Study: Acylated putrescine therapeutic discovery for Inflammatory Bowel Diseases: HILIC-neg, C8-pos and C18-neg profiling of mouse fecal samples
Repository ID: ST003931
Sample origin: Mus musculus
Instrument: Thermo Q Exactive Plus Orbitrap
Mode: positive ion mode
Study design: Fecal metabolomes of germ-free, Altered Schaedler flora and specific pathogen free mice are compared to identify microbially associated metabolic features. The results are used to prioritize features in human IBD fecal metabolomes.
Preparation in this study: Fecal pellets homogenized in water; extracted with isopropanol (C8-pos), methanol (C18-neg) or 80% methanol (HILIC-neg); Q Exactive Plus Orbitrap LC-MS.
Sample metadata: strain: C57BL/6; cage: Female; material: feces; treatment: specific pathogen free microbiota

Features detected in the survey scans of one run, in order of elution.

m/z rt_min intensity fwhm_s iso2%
480.279 0.71 6.8e5 3 -
571.273 0.71 6.6e5 3 -
606.318 0.71 6.2e5 3 -
336.202 0.71 5.9e5 5 -
520.282 0.71 5.9e5 4 -
505.281 0.71 5.9e5 3 -
458.297 0.71 5.4e5 3 -
653.326 0.71 5.1e5 4 -
631.313 0.71 5.0e5 4 -
719.867 0.71 5.0e5 3 -
355.187 0.71 4.9e5 9 -
360.192 0.71 4.9e5 3 -
386.702 0.71 4.8e5 3 -
342.155 0.71 4.7e5 8 -
366.202 0.71 4.7e5 6 -
547.292 0.71 4.5e5 3 -
348.202 0.71 4.4e5 3 -
688.377 0.71 4.4e5 3 -
402.270 0.71 4.3e5 3 -
394.198 0.71 4.3e5 3 -
436.219 0.71 4.2e5 3 -
437.226 0.71 4.2e5 3 -
774.382 0.71 4.0e5 2 -
652.318 0.71 4.0e5 2 -
365.171 0.71 3.7e5 5 -
369.166 0.71 3.7e5 5 -
286.176 0.71 3.7e5 10 -
291.170 0.71 3.6e5 4 -
274.128 0.71 3.6e5 5 -
338.171 0.71 3.5e5 4 -
275.139 0.71 3.5e5 5 -
435.236 0.71 3.5e5 4 -
327.155 0.71 3.4e5 10 -
350.218 0.71 3.3e5 5 -
435.260 0.71 3.3e5 2 -
519.281 0.71 3.3e5 2 -
387.156 0.71 3.2e5 6 -
611.316 0.71 1.6e6 3 -
533.297 0.71 1.5e6 3 -
385.148 0.71 1.3e6 5 -
269.175 0.71 9.0e5 4 -
676.343 0.71 7.8e5 3 -
410.239 0.71 5.7e5 3 -
384.224 0.71 5.2e5 3 -
412.236 0.71 4.6e5 3 -
524.769 0.71 4.6e5 3 -
856.419 0.71 4.3e5 3 -
441.202 0.71 4.1e5 4 -
644.350 0.71 4.1e5 3 -
389.181 0.71 4.0e5 3 -
687.262 0.71 3.8e5 2 -
288.254 0.71 3.7e5 3 -
414.270 0.71 3.7e5 3 -
228.123 0.71 3.6e5 9 -
382.197 0.71 3.4e5 5 -
272.149 0.71 3.4e5 4 -
730.340 0.71 3.4e5 2 -
506.281 0.71 3.3e5 2 -
302.160 0.71 3.2e5 3 -
538.286 0.71 3.2e5 2 -
558.284 0.72 1.7e6 3 -
471.163 0.72 9.2e5 3 -
564.302 0.72 6.5e5 2 -
666.836 0.72 5.9e5 2 -
229.105 0.72 4.7e5 5 -
348.144 0.72 4.3e5 3 -
560.282 0.72 4.1e5 3 -
227.128 0.72 3.7e5 4 -
334.186 0.72 3.3e5 6 -
368.201 0.72 3.2e5 3 -
304.176 0.72 3.2e5 5 -
622.317 0.72 7.2e5 3 -
514.240 0.72 6.8e5 4 -
274.165 0.72 4.6e5 5 -
604.305 0.72 4.1e5 3 -
887.390 0.72 4.1e5 2 -
671.289 0.73 1.4e6 3 -
273.123 0.73 1.3e6 5 -
491.261 0.73 1.1e6 4 -
643.295 0.73 7.4e5 4 -
341.171 0.73 7.2e5 5 -
625.284 0.73 4.5e5 3 -
499.254 0.73 4.4e5 4 -
472.312 0.73 4.4e5 3 -
516.338 0.73 4.0e5 3 -
428.286 0.73 3.4e5 3 -
489.307 0.73 5.6e5 4 -
511.290 0.73 4.4e5 3 -
287.147 0.74 3.8e5 3 -
486.328 0.74 3.2e5 3 -
242.101 0.74 5.8e5 12 -
603.302 0.74 5.5e5 4 -
369.225 0.74 3.2e5 2 -
265.165 0.75 5.2e5 4 -
585.292 0.75 5.2e5 5 -
318.191 0.75 4.9e5 5 -
311.147 0.75 3.6e5 4 -
340.233 0.75 3.3e5 3 -
230.043 0.75 1.9e6 6 -
323.207 0.75 6.4e5 3 -
398.275 0.75 5.0e5 2 -
283.115 0.75 3.7e5 5 -
367.209 0.75 3.6e5 3 -
365.105 0.76 5.3e5 5 -
406.132 0.76 4.1e5 4 -
251.126 0.76 3.5e5 4 -
293.063 0.76 3.3e5 6 -
244.079 0.76 1.7e6 5 -
237.084 0.76 4.7e5 6 -
437.127 0.76 4.6e5 7 -
261.095 0.76 3.7e5 5 -
311.121 0.77 1.2e6 5 -
305.084 0.77 1.1e6 7 -
252.045 0.97 3.9e5 133 -
278.232 2.46 4.6e5 32 -
323.170 2.51 6.7e5 6 5
345.152 2.51 4.0e5 6 -
449.154 2.62 1.1e6 151 -
237.075 2.73 1.0e6 162 -
238.067 2.75 4.3e5 163 -
295.105 2.79 8.2e5 13 -
265.164 2.86 3.4e5 10 -
273.123 2.91 7.6e5 12 -
318.191 2.99 4.0e5 15 -
533.297 3.01 5.8e5 9 -
639.324 3.01 4.6e5 8 -
306.264 3.01 4.0e5 6 -
380.191 3.02 5.5e5 4 -
606.317 3.02 3.4e5 4 -
385.147 3.02 5.8e5 4 -
628.299 3.02 5.6e5 4 10
574.289 3.02 3.2e5 4 -
535.276 3.03 5.3e5 6 -
424.218 3.03 7.9e5 4 -
429.173 3.04 8.2e5 4 -
441.201 3.04 4.4e5 4 -
463.184 3.05 8.2e5 3 9
567.288 3.06 1.0e6 10 -
567.790 3.07 5.1e5 11 -
410.239 3.07 4.5e5 4 -
549.292 3.08 1.6e6 6 6
598.335 3.08 5.4e5 5 -
451.217 3.10 1.8e6 3 4
341.171 3.10 1.4e6 4 -
509.271 3.10 5.2e5 4 -
555.280 3.10 3.6e5 6 -
512.271 3.11 1.5e6 4 7
517.226 3.11 3.6e5 3 -
568.313 3.11 3.7e5 4 -
511.254 3.12 1.2e6 5 -
436.218 3.12 3.9e5 4 -
612.304 3.13 8.0e5 4 -
590.323 3.13 4.8e5 3 -
505.279 3.13 4.7e5 5 -
454.265 3.14 7.8e5 3 -
599.302 3.15 7.2e5 3 -
561.252 3.15 7.0e5 3 -
392.228 3.16 4.3e5 7 -
414.270 3.17 4.4e5 5 -
334.186 3.17 1.2e6 6 -
339.141 3.17 5.3e5 7 -
477.271 3.18 6.7e5 4 -
410.254 3.18 5.0e5 3 -
498.291 3.19 8.6e5 3 -
600.323 3.21 4.2e5 4 -
675.840 3.21 6.4e5 8 -
377.280 3.21 3.2e5 7 -
458.296 3.22 4.8e5 5 -
309.087 3.22 3.5e5 3 -
348.144 3.23 1.5e6 3 -
675.338 3.23 1.0e6 8 -
644.349 3.23 4.5e5 3 -
353.099 3.23 3.6e5 2 -
514.240 3.24 1.9e6 3 5
323.206 3.24 1.9e6 5 -
591.319 3.24 1.4e6 3 -
340.233 3.24 7.9e5 6 -
542.317 3.24 7.3e5 3 -
345.188 3.24 4.6e5 5 -
519.195 3.24 4.2e5 3 -
670.328 3.25 3.3e5 3 -
688.375 3.26 3.7e5 4 -
502.322 3.26 3.6e5 5 -
586.343 3.27 4.4e5 3 -
611.267 3.28 8.0e5 3 -
732.401 3.28 4.0e5 3 -
621.313 3.28 1.4e6 4 10
557.621 3.28 3.3e5 6 -
327.141 3.29 5.8e5 9 -
277.128 3.29 4.6e5 5 -
367.209 3.29 4.2e5 16 -
406.207 3.30 1.3e6 3 -
507.273 3.30 4.6e5 3 -
384.259 3.30 4.3e5 5 -
471.163 3.30 3.9e5 3 -
238.141 3.30 3.8e5 4 -
464.249 3.30 9.6e5 3 -
254.172 3.30 6.0e5 4 -
591.300 3.30 3.8e5 3 -
783.388 3.32 3.6e5 7 -
336.201 3.32 3.3e5 12 -
288.253 3.33 3.6e5 6 -
261.110 3.33 3.2e5 7 -
601.246 3.33 1.6e6 3 7
645.273 3.33 7.3e5 3 -
563.321 3.33 6.6e5 4 -
528.270 3.33 5.4e5 7 -
428.285 3.35 8.0e5 4 -
727.349 3.35 7.2e5 3 -
494.260 3.35 4.3e5 3 -
728.371 3.36 1.6e6 3 11
408.204 3.36 4.9e5 3 -
472.312 3.38 9.5e5 4 -
777.351 3.38 3.2e5 3 -
704.350 3.38 5.3e5 3 -
395.215 3.39 1.3e6 2 -
386.702 3.39 1.0e6 2 -
567.318 3.39 1.0e6 4 -
561.291 3.39 5.9e5 3 -
629.654 3.39 3.5e5 5 -
612.372 3.40 8.6e5 3 -
547.312 3.40 7.5e5 3 -
516.338 3.40 6.4e5 4 -
600.303 3.40 6.0e5 6 -
417.228 3.40 3.9e5 3 -
582.312 3.40 3.5e5 3 -
541.266 3.41 1.5e6 3 -
458.229 3.42 5.4e5 3 -
573.292 3.42 9.3e5 3 -
560.364 3.42 3.9e5 4 -
563.248 3.43 5.2e5 3 -
439.242 3.43 4.2e5 3 -
452.230 3.43 3.7e5 3 -
603.302 3.43 1.1e6 3 -
652.317 3.43 8.6e5 3 12
461.254 3.43 6.4e5 3 -
626.338 3.43 4.4e5 3 -
369.225 3.43 3.5e5 16 -
595.274 3.43 3.2e5 3 -
483.268 3.44 5.6e5 3 -
496.257 3.44 3.2e5 3 -
618.238 3.44 4.6e5 3 -
561.327 3.44 3.7e5 3 -
505.281 3.45 5.6e5 3 -
670.365 3.45 5.5e5 3 -
381.248 3.45 1.6e6 4 -
456.281 3.45 3.7e5 4 -
672.671 3.46 5.0e5 6 -
403.230 3.46 6.7e5 4 -
527.295 3.46 4.2e5 3 -
252.157 3.47 1.9e6 3 -
511.256 3.47 9.1e5 3 -
714.390 3.47 5.1e5 3 -
533.272 3.47 4.1e5 3 -
596.344 3.47 4.1e5 4 -
549.306 3.47 3.7e5 3 -
397.256 3.47 3.4e5 31 -
553.339 3.47 8.2e5 6 -
230.175 3.47 6.0e5 3 -
438.285 3.48 1.2e6 3 -
558.785 3.48 7.4e5 7 -
672.336 3.48 4.9e5 7 -
491.242 3.48 3.5e5 3 -
607.274 3.48 1.6e6 5 7
856.417 3.48 1.2e6 3 14
480.742 3.48 8.7e5 2 -
565.263 3.48 4.8e5 3 -
488.240 3.48 4.4e5 4 -
758.417 3.48 3.7e5 2 -
462.268 3.48 3.7e5 3 -
442.301 3.49 1.0e6 4 -
498.289 3.49 8.9e5 3 -
472.228 3.49 6.1e5 2 -
502.755 3.49 3.9e5 3 -
437.226 3.49 1.4e6 2 -
268.188 3.49 1.1e6 4 -
539.286 3.49 9.2e5 3 -
538.281 3.49 6.9e5 3 -
415.212 3.49 5.2e5 2 -
651.360 3.49 4.5e5 8 -
560.262 3.49 3.5e5 3 -
730.339 3.50 1.2e6 3 12
524.768 3.50 1.1e6 3 -
555.282 3.50 7.0e5 6 -
410.220 3.50 6.7e5 5 -
905.399 3.50 6.4e5 3 17
817.346 3.50 5.8e5 3 -
441.720 3.50 5.1e5 3 -
944.470 3.50 3.2e5 2 -
461.716 3.50 1.2e6 3 -
267.176 3.50 6.3e5 7 -
505.743 3.51 4.1e5 3 -
428.210 3.51 3.3e5 3 -
494.752 3.52 8.2e5 3 -
486.327 3.52 1.5e6 4 -
516.255 3.52 5.4e5 4 -
560.281 3.52 1.0e6 3 -
525.279 3.52 9.3e5 2 -
434.238 3.52 6.5e5 3 -
238.178 3.52 5.3e5 3 -
522.254 3.52 4.8e5 2 -
531.357 3.52 3.3e5 3 -
283.207 3.53 1.4e6 6 -
547.291 3.53 9.3e5 3 -
530.354 3.54 1.3e6 3 -
707.360 3.54 1.2e6 3 10
538.302 3.54 1.2e6 3 -
569.305 3.54 9.4e5 3 -
604.307 3.54 5.0e5 3 -
649.306 3.54 4.0e5 2 -
566.282 3.54 3.7e5 3 -
496.303 3.54 3.2e5 9 -
622.307 3.54 1.0e6 2 -
362.217 3.54 6.1e5 9 -
543.280 3.54 4.3e5 4 -
591.819 3.55 4.7e5 3 -
613.331 3.55 7.4e5 3 -
635.344 3.55 5.2e5 3 -
557.297 3.55 4.3e5 3 -
473.237 3.55 3.3e5 3 -
574.380 3.56 7.0e5 4 -
442.316 3.57 1.1e6 3 -
381.311 3.57 5.9e5 3 -
618.406 3.57 5.0e5 3 -
657.357 3.57 4.1e5 3 -
517.263 3.57 3.2e5 3 -
610.805 3.57 5.5e5 3 -
633.350 3.57 5.0e5 3 -
780.365 3.57 4.6e5 3 -
466.237 3.57 4.8e5 3 -
599.291 3.57 4.7e5 3 -
535.306 3.57 3.3e5 3 -
246.243 3.58 7.1e5 3 -
868.418 3.58 5.9e5 3 15
298.199 3.58 5.5e5 7 -
443.226 3.58 3.6e5 2 -
643.318 3.58 3.5e5 2 -
596.291 3.58 3.4e5 3 -
228.232 3.58 1.8e6 3 -
632.818 3.58 1.1e6 2 -
588.792 3.58 9.9e5 3 -
525.740 3.59 5.7e5 2 -
569.766 3.59 1.5e6 2 -
545.332 3.59 7.3e5 3 -
603.303 3.59 4.6e5 4 -
613.793 3.59 4.0e5 3 -
558.777 3.60 6.6e5 1 -
439.290 3.60 6.2e5 4 -
495.261 3.60 3.7e5 3 -
392.210 3.60 3.6e5 5 -
690.341 3.60 3.4e5 3 -
386.254 3.61 1.1e6 5 -
624.305 3.61 5.8e5 3 -
646.318 3.61 4.4e5 3 -
633.324 3.61 8.8e5 4 -
422.257 3.61 4.4e5 3 -
655.342 3.61 8.4e5 3 -
668.833 3.61 6.9e5 3 -
359.269 3.61 3.7e5 3 -
677.354 3.62 8.1e5 3 -
461.272 3.62 5.9e5 3 -
712.356 3.62 3.7e5 3 -
674.330 3.62 3.2e5 2 -
699.368 3.62 6.8e5 3 -
721.381 3.62 6.7e5 3 -
316.285 3.62 6.0e5 5 -
509.357 3.62 4.4e5 2 -
482.237 3.63 5.5e5 3 -
743.394 3.63 4.3e5 3 -
378.264 3.63 3.6e5 3 -
765.406 3.63 3.2e5 2 -
597.288 3.63 4.6e5 3 -
500.343 3.64 1.6e6 3 -
707.341 3.64 4.5e5 3 -
946.440 3.64 3.2e5 2 -
401.338 3.64 3.5e5 6 -
544.369 3.65 1.5e6 3 -
563.290 3.65 9.9e5 4 -
696.842 3.65 8.5e5 2 -
372.244 3.65 6.2e5 3 -
298.178 3.65 4.7e5 3 -
581.287 3.65 4.4e5 3 -
740.868 3.65 4.3e5 3 -
718.855 3.65 3.5e5 3 -
243.195 3.65 8.1e5 3 -
378.212 3.65 9.7e5 4 -
487.288 3.66 6.2e5 3 -
316.188 3.66 1.9e6 3 -
485.588 3.66 1.4e6 3 -
677.816 3.66 1.0e6 2 -
776.380 3.66 7.1e5 3 -
455.262 3.66 3.2e5 4 -
512.273 3.67 1.7e6 3 -
588.396 3.67 1.1e6 3 -
507.249 3.67 7.4e5 2 -
632.422 3.67 6.9e5 3 -
741.375 3.67 6.8e5 3 -
333.263 3.67 4.6e5 3 -
500.263 3.67 4.2e5 2 -
452.711 3.67 3.4e5 2 -
